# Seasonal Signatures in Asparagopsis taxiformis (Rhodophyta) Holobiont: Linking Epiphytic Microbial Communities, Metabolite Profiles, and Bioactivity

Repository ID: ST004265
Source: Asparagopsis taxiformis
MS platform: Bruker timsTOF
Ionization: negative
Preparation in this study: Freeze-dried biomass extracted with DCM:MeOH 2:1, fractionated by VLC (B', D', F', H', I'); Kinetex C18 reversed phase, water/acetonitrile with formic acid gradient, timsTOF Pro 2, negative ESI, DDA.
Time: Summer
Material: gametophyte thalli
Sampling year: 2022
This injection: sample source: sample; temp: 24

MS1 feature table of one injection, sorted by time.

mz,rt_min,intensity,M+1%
718.8629,10.84,3.3e3,98
718.8351,10.84,3.0e3,106
718.7716,10.84,3.0e3,-
953.4165,10.84,2.9e3,-
719.9820,10.84,2.8e3,-
719.8439,10.84,2.7e3,-
720.0122,10.84,2.6e3,-
320.9985,10.84,2.4e3,-
705.0722,10.84,2.1e3,-
681.4117,10.84,2.1e3,-
704.9363,10.84,1.8e3,-
765.5556,10.84,1.6e3,-
727.4147,10.84,1.5e3,-
704.6650,10.84,1.5e3,-
590.3391,10.87,4.2e3,43
755.5294,10.87,2.9e3,75
669.4091,10.87,2.5e3,-
569.2828,10.87,2.1e3,-
955.4140,10.87,2.0e3,-
647.3051,10.87,2.0e3,-
787.5555,10.90,4.2e3,49
435.3844,10.90,3.0e3,-
367.1623,10.90,2.7e3,-
933.4764,10.90,2.6e3,-
598.3707,10.90,2.5e3,-
739.4703,10.90,2.1e3,-
531.3729,10.90,2.1e3,-
725.4539,10.90,1.8e3,-
561.4379,10.93,4.3e3,42
685.5077,10.93,4.2e3,-
501.4166,10.93,3.8e3,-
845.6362,10.93,3.4e3,-
365.2187,10.93,2.5e3,-
343.2676,10.93,2.2e3,-
383.3526,10.93,2.1e3,-
443.1418,10.93,2.0e3,-
731.4386,10.93,1.9e3,-
288.7789,10.96,3.7e3,-
187.8769,10.96,3.3e3,-
284.2625,10.96,3.2e3,-
823.5397,10.96,2.4e3,-
425.1853,10.96,2.2e3,-
452.0179,10.96,2.1e3,-
170.8450,11.02,4.4e3,-
174.8411,11.02,4.4e3,-
479.3052,11.02,4.1e3,-
527.4471,11.02,3.9e3,49
539.3262,11.02,3.8e3,-
760.5109,11.02,3.8e3,-
931.4742,11.02,2.4e3,-
101.9242,11.02,2.1e3,-
279.8128,11.02,1.6e3,-
614.3578,11.02,1.3e3,-
182.9888,11.05,4.3e3,-
917.4609,11.05,4.0e3,51
738.4706,11.05,3.0e3,-
621.2296,11.05,2.9e3,-
383.1748,11.05,2.4e3,-
846.6386,11.05,2.2e3,-
920.4648,11.05,2.1e3,-
773.6327,11.05,2.0e3,-
627.2637,11.05,2.0e3,-
731.6276,11.05,2.0e3,-
645.2757,11.05,1.8e3,-
467.2321,11.05,1.4e3,-
670.2993,11.05,1.4e3,-
101.9338,11.08,4.0e3,-
619.2319,11.08,3.8e3,-
583.2560,11.08,3.2e3,-
643.2767,11.08,3.0e3,-
253.0935,11.08,2.7e3,-
363.1851,11.08,2.7e3,-
311.1176,11.08,2.5e3,-
625.3996,11.08,2.0e3,-
574.2702,11.08,1.9e3,-
585.2539,11.08,1.9e3,-
689.2798,11.08,1.4e3,-
469.2873,11.08,1.2e3,-
907.4348,11.11,3.9e3,45
629.2612,11.11,3.7e3,-
196.9097,11.11,3.7e3,-
833.6769,11.11,3.2e3,-
849.5361,11.11,2.9e3,-
320.9983,11.11,2.5e3,-
581.2576,11.11,2.2e3,-
761.5152,11.11,2.2e3,-
131.9444,11.11,2.2e3,-
702.3052,11.11,2.2e3,-
631.2596,11.11,2.1e3,-
768.4964,11.11,2.0e3,-
172.9105,11.11,1.8e3,-
302.9873,11.11,1.8e3,-
132.9234,11.11,1.5e3,-
688.7940,11.11,1.2e3,-
578.4787,11.14,4.0e3,-
1019.3694,11.14,3.5e3,60
411.3841,11.14,2.5e3,-
965.4470,11.14,2.5e3,-
955.4172,11.14,2.4e3,-
983.3952,11.14,2.2e3,-
